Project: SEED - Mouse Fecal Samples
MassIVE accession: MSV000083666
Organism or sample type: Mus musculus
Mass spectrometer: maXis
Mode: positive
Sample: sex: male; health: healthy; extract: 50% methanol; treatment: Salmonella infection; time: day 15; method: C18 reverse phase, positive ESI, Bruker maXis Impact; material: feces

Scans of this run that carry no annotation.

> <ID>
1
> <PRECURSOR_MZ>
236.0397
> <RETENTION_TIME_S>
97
m/e | RelativeIntensity
----- | -----
91.0554 | 304
116.0502 | 825
134.0632 | 952
144.0453 | 2102
146.0623 | 520
162.0565 | 9999
163.0570 | 941
174.0282 | 517
184.0067 | 400
192.0355 | 343
199.9986 | 623
202.0167 | 1776
206.0145 | 785
210.0445 | 839
218.0122 | 754
220.0310 | 1338
224.0199 | 311
228.0545 | 280
231.9636 | 435

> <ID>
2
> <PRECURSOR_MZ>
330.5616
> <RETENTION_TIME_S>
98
m/e | RelativeIntensity
----- | -----
134.0614 | 515
144.0444 | 409
162.0557 | 9999
163.0589 | 1077
174.0235 | 321
184.0076 | 494
190.0511 | 396
192.0333 | 283
200.0028 | 371
202.0184 | 1993
206.0137 | 521
210.0449 | 255
218.0144 | 305
220.0286 | 906
224.0251 | 389
229.1544 | 278
236.0260 | 312
238.0386 | 748
240.0717 | 211
246.0075 | 2771
247.0106 | 206
256.0511 | 538
264.0195 | 2182
265.0219 | 311
282.0299 | 2213

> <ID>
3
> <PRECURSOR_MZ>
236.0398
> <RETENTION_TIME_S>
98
m/e | RelativeIntensity
----- | -----
116.0495 | 1389
134.0607 | 1215
144.0450 | 2622
146.0619 | 589
148.0381 | 361
162.0556 | 9999
163.0549 | 644
172.0046 | 516
174.0225 | 766
175.9779 | 284
184.0049 | 1135
192.0338 | 788
200.0024 | 998
202.0177 | 1451
210.0471 | 298
218.0139 | 887
220.0280 | 626
224.0240 | 409

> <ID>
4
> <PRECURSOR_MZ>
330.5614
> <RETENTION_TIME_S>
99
m/e | RelativeIntensity
----- | -----
144.0465 | 643
162.0556 | 9999
163.0586 | 988
174.0227 | 236
184.0077 | 331
190.0509 | 470
192.0349 | 357
200.0021 | 400
202.0178 | 1632
206.0133 | 584
208.0608 | 208
210.0434 | 358
218.0128 | 372
220.0283 | 873
224.0239 | 355
238.0396 | 685
246.0080 | 2466
247.0113 | 247
254.0347 | 429
256.0507 | 538
264.0182 | 2273
265.0236 | 245
282.0288 | 1952
283.0318 | 220
316.1194 | 341

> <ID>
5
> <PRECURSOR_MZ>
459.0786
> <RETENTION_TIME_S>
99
m/e | RelativeIntensity
----- | -----
97.0282 | 632
103.0585 | 492
110.0729 | 453
120.0806 | 827
162.0549 | 7944
163.0602 | 1017
166.0855 | 503
176.0719 | 671
190.0483 | 542
208.0614 | 1202
217.0837 | 525
230.0429 | 2986
238.0680 | 453
249.0046 | 576
252.0256 | 9999
253.0290 | 1352
264.0204 | 1224
268.0419 | 470
270.0357 | 1174
278.1022 | 1124
282.0248 | 738
298.1121 | 442
347.0636 | 1095
365.0725 | 2403
366.0700 | 810
367.0903 | 514
373.1433 | 1348
383.0910 | 900
393.0669 | 4455
394.0697 | 1335
411.0791 | 5971
412.0773 | 2783
413.0706 | 604
439.0697 | 4936
440.0709 | 1476
457.0797 | 782

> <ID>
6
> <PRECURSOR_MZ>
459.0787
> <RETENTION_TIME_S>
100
m/e | RelativeIntensity
----- | -----
162.0558 | 7695
163.0591 | 2010
166.0874 | 942
190.0501 | 785
208.0601 | 1011
226.0479 | 615
230.0432 | 3442
238.0705 | 603
250.0304 | 929
252.0251 | 9999
253.0262 | 954
253.1189 | 842
264.0168 | 992
268.0382 | 904
270.0354 | 1903
272.0001 | 804
278.1017 | 691
282.0303 | 917
339.0752 | 615
347.0587 | 1369
352.0435 | 628
365.0750 | 2934
366.0750 | 792
367.0881 | 973
368.0902 | 672
374.1424 | 691
383.0800 | 1162
393.0649 | 7714
394.0687 | 2073
395.0846 | 892
411.0771 | 8027
412.0878 | 716
439.0711 | 5698
440.0755 | 1683
441.0766 | 760
457.0813 | 1614

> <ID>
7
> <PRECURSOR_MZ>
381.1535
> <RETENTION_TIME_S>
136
m/e | RelativeIntensity
----- | -----
86.0339 | 468
107.0513 | 462
110.0716 | 1368
116.0741 | 541
120.0798 | 614
136.0760 | 505
167.0694 | 644
199.0676 | 578
218.0865 | 730
223.1432 | 547
234.1246 | 9999
235.1253 | 1623
260.1001 | 1003
271.1165 | 481

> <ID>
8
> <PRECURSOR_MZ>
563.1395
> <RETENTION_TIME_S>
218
m/e | RelativeIntensity
----- | -----
84.0837 | 608
116.0734 | 440
120.0830 | 539
122.0358 | 453
129.1022 | 500
133.1023 | 492
136.0761 | 686
137.0598 | 5126
138.0650 | 513
146.0608 | 414
147.1119 | 574
151.0391 | 9999
152.0401 | 1009
160.0975 | 591
168.1061 | 457
173.1330 | 617
179.0699 | 4016
180.0751 | 807
180.1042 | 565
181.0537 | 543
184.0726 | 703
193.1338 | 513
206.1189 | 712
213.1227 | 505
244.1210 | 449
263.1109 | 444
263.1424 | 871
267.1171 | 647
279.1301 | 707
315.1663 | 470
399.1883 | 423
405.1787 | 406
546.2687 | 406
548.2816 | 509
561.2523 | 738
561.3346 | 427

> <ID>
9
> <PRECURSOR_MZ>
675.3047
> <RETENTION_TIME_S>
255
m/e | RelativeIntensity
----- | -----
126.0576 | 295
147.0425 | 230
166.0859 | 252
180.1024 | 8451
181.1052 | 1407
184.0737 | 201
185.1347 | 213
204.0288 | 220
301.1501 | 226
303.1634 | 228
305.1820 | 348
345.1793 | 228
349.1401 | 205
361.1417 | 213
383.1283 | 9999
384.1329 | 2546
385.1310 | 719
470.2639 | 1837
471.2622 | 549
515.2985 | 242
579.2323 | 343
597.2798 | 250
672.3280 | 256
673.3907 | 291

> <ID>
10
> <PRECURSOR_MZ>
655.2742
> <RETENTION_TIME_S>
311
m/e | RelativeIntensity
----- | -----
156.0763 | 356
162.0581 | 611
180.1013 | 1229
229.0847 | 316
355.2640 | 853
356.2563 | 316
365.2443 | 518
367.1830 | 417
412.2238 | 352
431.2718 | 497
596.2586 | 441
611.2513 | 1059
653.3657 | 344
655.2748 | 9999

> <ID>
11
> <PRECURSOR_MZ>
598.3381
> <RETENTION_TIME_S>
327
m/e | RelativeIntensity
----- | -----
134.0598 | 240
142.9412 | 214
146.0609 | 3408
147.0636 | 243
159.1184 | 336
162.0558 | 9999
163.0576 | 960
180.1026 | 408
190.0507 | 5878
191.0538 | 520
192.0668 | 301
208.0616 | 6874
209.0641 | 613
337.2504 | 398
355.2641 | 1106
356.2627 | 381
371.2557 | 247
515.2806 | 204
555.2627 | 289
573.2785 | 288
577.3035 | 416

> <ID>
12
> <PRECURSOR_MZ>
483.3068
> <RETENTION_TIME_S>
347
m/e | RelativeIntensity
----- | -----
95.0865 | 676
97.1019 | 583
114.0678 | 382
119.0855 | 583
133.1042 | 431
147.1185 | 397
149.0966 | 867
165.0927 | 563
175.1470 | 500
184.0758 | 485
187.1500 | 490
189.1635 | 402
195.1021 | 377
203.0545 | 504
205.1991 | 411
229.1650 | 387
261.0266 | 583
271.2061 | 382
288.2017 | 411
322.2702 | 411
324.2939 | 1053
333.2403 | 813
439.3185 | 421
445.2967 | 690
466.3008 | 416
481.2716 | 720
483.3062 | 9999

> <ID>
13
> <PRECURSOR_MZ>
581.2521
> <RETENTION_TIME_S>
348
m/e | RelativeIntensity
----- | -----
121.1013 | 809
142.9387 | 9999
144.9395 | 1077
145.1046 | 705
146.0586 | 659
149.0964 | 496
149.1376 | 835
162.0552 | 1769
174.0571 | 1175
175.1470 | 529
184.0743 | 823
189.1668 | 509
190.0508 | 1012
192.0657 | 1201
208.0619 | 1658
247.1689 | 574
337.2548 | 555
355.2667 | 1423
419.2225 | 568
461.3072 | 1495
462.3096 | 1416
464.3068 | 496
547.3042 | 940
565.2594 | 698
578.3438 | 640
579.3506 | 1044
581.2576 | 1129

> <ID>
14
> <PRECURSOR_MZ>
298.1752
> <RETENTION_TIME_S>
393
m/e | RelativeIntensity
----- | -----
93.0717 | 3943
109.1030 | 2324
158.1911 | 3732
175.0405 | 9999
186.2246 | 8945
248.1402 | 1996

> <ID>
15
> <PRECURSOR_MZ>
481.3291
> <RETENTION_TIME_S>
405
m/e | RelativeIntensity
----- | -----
86.0952 | 641
95.0871 | 1506
104.1074 | 7231
109.0987 | 479
125.0012 | 3466
155.0061 | 510
165.0921 | 1705
166.0618 | 1910
181.0251 | 2732
184.0744 | 9130
205.1208 | 815
240.0996 | 2196
317.2404 | 523
397.2704 | 479
478.2686 | 554
479.2494 | 547
479.3127 | 1219
481.3277 | 9999

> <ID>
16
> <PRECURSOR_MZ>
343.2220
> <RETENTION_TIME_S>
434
m/e | RelativeIntensity
----- | -----
341.2635 | 1516
343.2216 | 9999

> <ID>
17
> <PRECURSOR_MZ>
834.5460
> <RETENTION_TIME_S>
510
m/e | RelativeIntensity
----- | -----
226.9509 | 374
283.0190 | 5043
284.0213 | 374
285.0298 | 413
348.2876 | 2739
349.3058 | 320
552.5372 | 1138
554.5366 | 328
574.5162 | 9999
575.5172 | 4489
576.5222 | 544
592.5261 | 1192
593.5361 | 486
672.4930 | 2168
673.5032 | 1072
674.5067 | 382
832.0500 | 428
834.5441 | 9677

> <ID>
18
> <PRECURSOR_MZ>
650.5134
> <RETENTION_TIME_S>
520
m/e | RelativeIntensity
----- | -----
242.8424 | 378
266.2874 | 693
308.2961 | 406
326.3061 | 2181
327.3095 | 414
340.3249 | 378
404.7513 | 315
406.2721 | 338
516.5125 | 450
534.5252 | 1835
535.5283 | 828
536.5343 | 366
552.5337 | 9999
553.5388 | 4853
554.5428 | 792
647.4317 | 315
648.4587 | 366

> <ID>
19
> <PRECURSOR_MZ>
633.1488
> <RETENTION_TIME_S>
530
m/e | RelativeIntensity
----- | -----
137.0604 | 132
184.8907 | 124
225.0563 | 140
226.0468 | 163
285.0028 | 166
287.0118 | 137
329.2417 | 676
355.0670 | 184
357.0728 | 253
358.0662 | 311
630.4129 | 139
630.4586 | 177
631.4530 | 216
633.1484 | 9999

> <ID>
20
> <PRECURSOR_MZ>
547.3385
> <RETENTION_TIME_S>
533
m/e | RelativeIntensity
----- | -----
137.0616 | 3864
158.9643 | 3344
164.0092 | 2423
184.8902 | 4816
298.3461 | 3191
299.3508 | 2668
547.3452 | 9999

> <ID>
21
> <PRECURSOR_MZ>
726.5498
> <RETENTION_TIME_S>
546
m/e | RelativeIntensity
----- | -----
184.0733 | 600
320.8628 | 212
325.1538 | 143
564.5043 | 639
565.5027 | 183
666.4843 | 261
726.5494 | 9999

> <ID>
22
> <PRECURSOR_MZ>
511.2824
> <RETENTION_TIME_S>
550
m/e | RelativeIntensity
----- | -----
142.9393 | 9999
143.9402 | 219
144.9354 | 382
160.9508 | 260
184.8892 | 364
228.2377 | 267
242.8499 | 242
256.2646 | 1020
283.2636 | 502
284.2613 | 246
311.2939 | 230
509.2670 | 207

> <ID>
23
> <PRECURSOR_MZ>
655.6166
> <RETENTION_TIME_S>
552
m/e | RelativeIntensity
----- | -----
142.9403 | 508
164.9196 | 714
216.9227 | 331
222.8836 | 335
249.9006 | 394
297.2834 | 350
655.6104 | 9999

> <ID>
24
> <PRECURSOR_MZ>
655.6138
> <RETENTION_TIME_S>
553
m/e | RelativeIntensity
----- | -----
158.9667 | 519
164.9222 | 1206
184.8919 | 706
226.9559 | 482
264.8494 | 1328
282.2827 | 673
311.2990 | 449
325.2757 | 379
638.6116 | 439
652.6003 | 393
655.6104 | 9999

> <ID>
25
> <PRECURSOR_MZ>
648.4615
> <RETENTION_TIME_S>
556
m/e | RelativeIntensity
----- | -----
142.9394 | 642
164.9215 | 1318
232.9080 | 395
236.9499 | 344
264.2702 | 608
264.8503 | 451
310.8353 | 464
401.2997 | 1237
645.4868 | 599
646.4965 | 986
648.4614 | 9999

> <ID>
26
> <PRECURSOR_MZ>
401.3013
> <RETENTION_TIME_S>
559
m/e | RelativeIntensity
----- | -----
184.8881 | 593
283.2650 | 1084
311.2964 | 1831
399.2173 | 1279
401.3003 | 9999

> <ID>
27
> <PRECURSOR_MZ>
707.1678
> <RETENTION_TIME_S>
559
m/e | RelativeIntensity
----- | -----
184.0750 | 2242
184.8886 | 353
185.0762 | 308
200.9537 | 364
226.9529 | 298
401.2990 | 797
427.3192 | 1099
428.3156 | 378
648.4636 | 1278
652.4683 | 298
703.5461 | 326
704.6097 | 554
707.1662 | 9999

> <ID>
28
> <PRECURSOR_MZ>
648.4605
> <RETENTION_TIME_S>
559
m/e | RelativeIntensity
----- | -----
137.0592 | 301
142.9405 | 278
184.8863 | 500
218.9216 | 261
320.8653 | 258
427.3197 | 454
645.4934 | 323
648.4630 | 9999

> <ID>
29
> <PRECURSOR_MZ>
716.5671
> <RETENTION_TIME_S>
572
m/e | RelativeIntensity
----- | -----
121.1021 | 484
184.0735 | 5556
216.9237 | 1000
252.2702 | 2109
253.2773 | 612
264.2686 | 9999
265.2734 | 2206
272.2573 | 707
282.2806 | 2281
413.2990 | 650
415.3170 | 1893
447.7205 | 535
506.4895 | 1428
507.4989 | 975
518.4924 | 3359
519.4987 | 1160
520.4951 | 516
536.5059 | 1854
537.5120 | 898
648.4620 | 4047
649.4722 | 765
650.4697 | 644
698.5648 | 809

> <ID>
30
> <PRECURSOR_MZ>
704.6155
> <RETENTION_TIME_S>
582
m/e | RelativeIntensity
----- | -----
158.9642 | 531
164.0110 | 594
184.0740 | 1075
200.9517 | 1161
216.9209 | 486
218.9201 | 544
226.9534 | 2514
264.2674 | 710
295.1533 | 463
348.2870 | 1228
349.2948 | 441
362.9296 | 630
560.5065 | 2010
561.5045 | 499
562.5019 | 454
578.5206 | 720
649.4618 | 513
658.4839 | 2007
659.4855 | 837
660.4828 | 427
682.7944 | 351
683.1330 | 459
701.5239 | 2064
702.5303 | 828
704.6176 | 9999

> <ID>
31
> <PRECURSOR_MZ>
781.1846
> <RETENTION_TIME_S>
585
m/e | RelativeIntensity
----- | -----
90.9781 | 278
158.9678 | 293
216.9230 | 571
226.9525 | 605
378.8210 | 241
446.8120 | 284
779.5267 | 370
781.1880 | 9999

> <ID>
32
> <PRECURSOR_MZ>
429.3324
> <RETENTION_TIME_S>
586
m/e | RelativeIntensity
----- | -----
90.9783 | 1138
158.9651 | 1148
163.1106 | 464
165.0919 | 1968
166.0955 | 386
177.0922 | 585
179.1057 | 265
184.8896 | 211
189.1284 | 203
191.1087 | 316
205.1207 | 235
219.1370 | 259
226.9502 | 637
247.1686 | 151
311.2927 | 231
427.3022 | 362
429.3313 | 9999

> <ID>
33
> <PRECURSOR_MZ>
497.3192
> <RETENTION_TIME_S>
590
m/e | RelativeIntensity
----- | -----
80.9487 | 494
90.9774 | 1708
109.1063 | 488
123.0421 | 665
158.9663 | 2391
184.8909 | 567
195.0983 | 506
226.9528 | 2080
237.1115 | 525
429.3307 | 9999
430.3349 | 2995
431.3470 | 726
494.5634 | 1391
495.5754 | 598

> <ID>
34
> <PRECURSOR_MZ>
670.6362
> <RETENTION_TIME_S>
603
m/e | RelativeIntensity
----- | -----
158.9661 | 928
195.1001 | 772
200.9539 | 1254
216.9225 | 1165
218.9215 | 576
226.9528 | 915
235.0975 | 529
252.2702 | 1016
264.2667 | 2656
265.2601 | 1477
266.2780 | 799
282.2815 | 9999
283.2823 | 1687
300.2942 | 2710
301.2942 | 1294
302.3044 | 569
311.2961 | 1639
312.3026 | 1714
314.3109 | 521
318.3008 | 1240
370.3685 | 623
443.3545 | 969
444.3480 | 772
616.6165 | 549
634.6202 | 1647
635.6099 | 1483
636.6152 | 603
649.6344 | 521
652.6273 | 8124
653.6246 | 3313
654.6252 | 1118
667.4543 | 874
667.6460 | 1653
668.1007 | 569
670.6308 | 2269

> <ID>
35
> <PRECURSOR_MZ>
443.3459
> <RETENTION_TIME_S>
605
m/e | RelativeIntensity
----- | -----
90.9769 | 468
123.0438 | 792
128.9527 | 636
182.8967 | 535
184.8875 | 959
197.0800 | 1048
443.3463 | 9999

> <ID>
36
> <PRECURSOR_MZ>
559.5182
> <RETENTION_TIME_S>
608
m/e | RelativeIntensity
----- | -----
80.9491 | 559
90.9780 | 546
128.9539 | 317
158.9653 | 804
184.8934 | 275
184.9803 | 323
200.9516 | 546
216.9225 | 1301
218.9203 | 595
226.9534 | 1831
254.2525 | 392
266.2866 | 912
267.2932 | 464
284.2940 | 2108
284.8152 | 343
285.2977 | 892
303.3067 | 255
326.3055 | 298
471.3391 | 248
520.5112 | 1546
521.5095 | 543
538.5192 | 3508
539.5252 | 2295
540.5269 | 363
557.4406 | 651
557.4913 | 1778
559.5157 | 9999

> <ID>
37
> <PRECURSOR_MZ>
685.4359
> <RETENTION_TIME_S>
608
m/e | RelativeIntensity
----- | -----
80.9476 | 605
137.0615 | 610
158.9670 | 1083
216.9227 | 1870
226.9503 | 1557
346.7166 | 474
565.0665 | 474
682.4743 | 474
683.3342 | 519
683.4391 | 796
685.4366 | 9999

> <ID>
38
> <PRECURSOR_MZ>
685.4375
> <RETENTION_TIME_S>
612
m/e | RelativeIntensity
----- | -----
90.9759 | 347
137.0617 | 549
158.9654 | 937
181.0811 | 299
184.8870 | 325
200.9517 | 287
211.0936 | 302
216.9219 | 1703
218.9181 | 523
226.9516 | 1897
619.4654 | 291
683.4557 | 493
683.5425 | 287
685.4365 | 9999

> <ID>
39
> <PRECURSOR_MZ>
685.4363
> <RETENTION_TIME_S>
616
m/e | RelativeIntensity
----- | -----
90.9776 | 471
140.0689 | 367
158.9635 | 1603
206.8921 | 377
216.9230 | 3181
218.9213 | 843
226.9529 | 2795
274.8782 | 641
412.8477 | 367
617.4489 | 1051
618.4542 | 495
618.5892 | 839
683.4364 | 1004
685.4348 | 9999

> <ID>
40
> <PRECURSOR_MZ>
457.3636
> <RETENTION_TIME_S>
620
m/e | RelativeIntensity
----- | -----
80.9496 | 563
90.9792 | 679
123.0411 | 525
179.0686 | 327
184.8885 | 587
347.1866 | 381
454.4865 | 327
455.1900 | 1072
455.2751 | 550
455.3367 | 765
457.3625 | 9999
